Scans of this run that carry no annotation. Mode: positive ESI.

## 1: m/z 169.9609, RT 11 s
m/z|INTENSITY
68.982|233
69.983|69
84.959|999
85.961|46
86.960|39
86.992|303
87.994|74
88.951|124
88.990|35
96.987|69
99.030|33
102.970|149
105.004|159
106.006|44
110.009|109
117.038|49
123.014|38
128.021|156

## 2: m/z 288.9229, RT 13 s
m/z|INTENSITY
80.948|61
90.976|580
98.973|55
100.075|999
110.976|65
114.088|68
116.071|60
140.070|512
141.071|64
163.967|121
164.925|116
169.986|102
171.149|390
173.042|81
176.029|75
181.981|114
199.994|108
229.152|77

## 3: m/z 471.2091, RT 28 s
m/z|INTENSITY
86.063|40
110.071|22
122.062|29
128.070|28
132.065|139
133.073|22
161.073|34
166.052|27
167.079|22
195.078|723
196.080|35
215.103|22
223.072|999
224.074|142
232.146|22
237.124|31
294.144|114
322.139|35

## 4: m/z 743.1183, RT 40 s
m/z|INTENSITY
105.070|162
106.074|26
122.097|175
540.010|40
622.028|999
623.034|177
624.028|29
644.013|24

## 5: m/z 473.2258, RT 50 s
m/z|INTENSITY
116.071|196
161.071|30
166.049|25
173.093|23
187.152|22
195.077|541
196.080|66
213.086|34
223.073|999
224.076|136
225.079|22
225.127|36
232.145|59
294.147|124
322.137|65

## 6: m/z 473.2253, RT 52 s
m/z|INTENSITY
116.070|105
117.073|30
122.058|43
149.071|20
161.074|23
167.082|23
179.081|33
187.107|22
187.145|51
195.078|506
196.083|38
213.087|35
223.072|999
224.074|119
225.077|21
225.131|20
294.145|110
322.140|91

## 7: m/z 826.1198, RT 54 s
m/z|INTENSITY
188.072|395
189.070|56
205.097|171
540.012|26
621.960|38
622.029|999
623.035|149
624.043|42

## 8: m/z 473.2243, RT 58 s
m/z|INTENSITY
116.071|124
122.060|33
149.071|21
161.072|35
195.077|663
196.081|89
213.088|36
223.072|999
224.075|96
232.148|27
294.145|91
322.143|73

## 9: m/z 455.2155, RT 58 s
m/z|INTENSITY
116.068|56
122.058|50
132.067|165
133.075|47
161.072|33
166.050|77
167.083|36
195.077|988
196.078|116
213.089|40
213.125|40
223.073|999
224.078|92
232.148|37
237.128|32
286.138|36
294.147|119
322.143|80

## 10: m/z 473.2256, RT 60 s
m/z|INTENSITY
116.071|139
122.061|41
161.072|26
195.077|681
196.080|111
213.086|38
223.073|999
224.076|128
232.146|28
241.081|24
294.145|92
295.148|33
322.140|78
323.142|21

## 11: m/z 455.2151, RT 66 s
m/z|INTENSITY
116.071|94
120.045|21
122.063|22
133.076|23
149.070|32
161.072|34
166.052|37
195.077|860
196.081|77
213.088|29
223.072|999
224.075|182
232.146|41
294.146|120
322.139|76
323.144|23

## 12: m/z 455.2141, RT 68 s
m/z|INTENSITY
70.065|23
116.070|111
161.070|38
166.051|24
179.080|23
195.078|738
196.081|104
223.072|999
224.076|166
232.148|37
294.145|93
322.141|33
323.145|21

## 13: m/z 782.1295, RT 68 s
m/z|INTENSITY
144.081|999
145.084|96
161.108|182
162.109|35
622.027|185
623.026|29

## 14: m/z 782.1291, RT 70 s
m/z|INTENSITY
144.081|999
145.084|92
161.108|170
162.112|25
622.031|178
623.034|22

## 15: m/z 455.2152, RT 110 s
m/z|INTENSITY
116.071|132
122.061|47
166.052|62
195.078|744
196.080|116
223.072|999
224.075|137
232.146|42
276.141|26
294.146|114
322.141|70

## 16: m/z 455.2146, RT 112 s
m/z|INTENSITY
72.079|22
116.071|129
117.075|32
166.053|26
167.080|23
179.078|23
195.077|608
196.080|71
197.084|35
214.118|23
223.072|999
224.079|147
232.149|72
248.140|23
276.133|38
294.148|126
322.143|94

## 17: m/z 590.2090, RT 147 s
m/z|INTENSITY
145.028|55
177.055|999
178.058|139
309.099|144
441.142|38

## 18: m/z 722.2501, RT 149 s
m/z|INTENSITY
132.066|25
133.050|45
145.029|39
177.056|999
178.058|119
273.077|67
291.089|47
309.098|474
310.101|73
441.139|90
573.179|33

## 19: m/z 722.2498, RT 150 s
m/z|INTENSITY
132.067|27
133.051|40
145.029|42
177.055|999
178.059|117
208.069|20
273.077|48
291.086|28
309.100|496
310.104|63
441.142|58
458.165|27
573.174|37

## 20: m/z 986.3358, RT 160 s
m/z|INTENSITY
132.066|53
150.074|50
177.055|550
178.058|107
246.096|30
264.107|31
273.078|124
282.120|88
291.089|53
309.098|999
310.102|138
441.142|236
442.142|73
573.180|175
574.190|46
722.249|38
854.298|54
986.332|214

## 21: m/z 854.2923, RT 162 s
m/z|INTENSITY
132.066|76
133.052|45
138.056|39
173.090|44
177.056|999
178.060|55
204.088|54
228.090|36
264.107|73
282.120|109
291.091|37
309.099|747
310.101|149
441.141|210
442.140|71
443.149|42
722.249|48
854.292|112

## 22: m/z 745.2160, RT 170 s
m/z|INTENSITY
70.063|18
128.070|27
143.079|32
173.094|54
177.056|207
178.058|37
226.160|18
309.096|100
372.091|32
381.097|44
441.140|25
447.116|35
613.176|42
629.132|27
676.185|18
727.189|19
742.204|29
745.218|999

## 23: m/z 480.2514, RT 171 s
m/z|INTENSITY
70.064|69
86.095|206
87.054|67
116.070|85
159.093|81
167.083|142
173.092|122
173.129|999
174.133|92
177.057|146
201.125|251
212.101|209
243.113|104
270.131|66
333.193|109
340.162|118
427.197|92
444.228|78

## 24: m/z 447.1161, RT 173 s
m/z|INTENSITY
70.064|87
98.974|49
116.070|80
136.075|47
140.986|65
145.028|149
155.001|52
170.998|72
177.007|52
177.056|999
178.060|120
197.134|49
201.123|50
261.030|198
279.039|179
363.057|56
381.068|58
393.071|243

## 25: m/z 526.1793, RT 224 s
m/z|INTENSITY
129.100|23
351.164|39
369.175|47
387.185|89
388.194|46
405.200|84
406.201|34
423.202|29
467.142|45
485.153|559
486.160|146
487.155|58
503.164|999
504.166|239
505.171|70
521.171|67

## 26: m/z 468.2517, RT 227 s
m/z|INTENSITY
271.147|35
285.161|175
286.168|25
343.166|146
344.175|999
345.178|272
346.179|40
466.236|33
468.250|61

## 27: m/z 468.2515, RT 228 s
m/z|INTENSITY
225.140|26
271.146|43
285.162|225
286.164|45
343.167|162
344.175|999
345.178|251
346.182|23
468.250|54

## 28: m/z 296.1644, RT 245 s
m/z|INTENSITY
110.061|309
122.061|86
124.076|999
125.083|335
126.089|109
136.077|274
164.072|347
180.104|88
211.125|393
212.134|99
224.129|87
225.140|141
269.133|174
270.137|129
271.147|147
283.142|122
285.162|612
286.165|140

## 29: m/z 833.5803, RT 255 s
m/z|INTENSITY
157.102|23
325.217|33
335.239|44
337.253|21
353.251|999
354.255|285
355.265|163
356.265|29
371.261|458
372.266|123
373.276|112
374.281|31
389.271|51
431.278|42

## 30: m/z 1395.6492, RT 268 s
m/z|INTENSITY
109.029|122
127.040|101
141.019|38
163.062|77
169.051|351
170.054|30
187.063|44
211.062|58
229.073|388
271.084|39
289.095|999
290.098|149
421.349|95
439.360|193
440.363|79
457.370|152
458.373|41
615.395|40

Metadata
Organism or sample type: Acinonyx jubatus
Instrument: maXis
This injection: treatment: Special Beef diet; material: feces; health: healthy
Data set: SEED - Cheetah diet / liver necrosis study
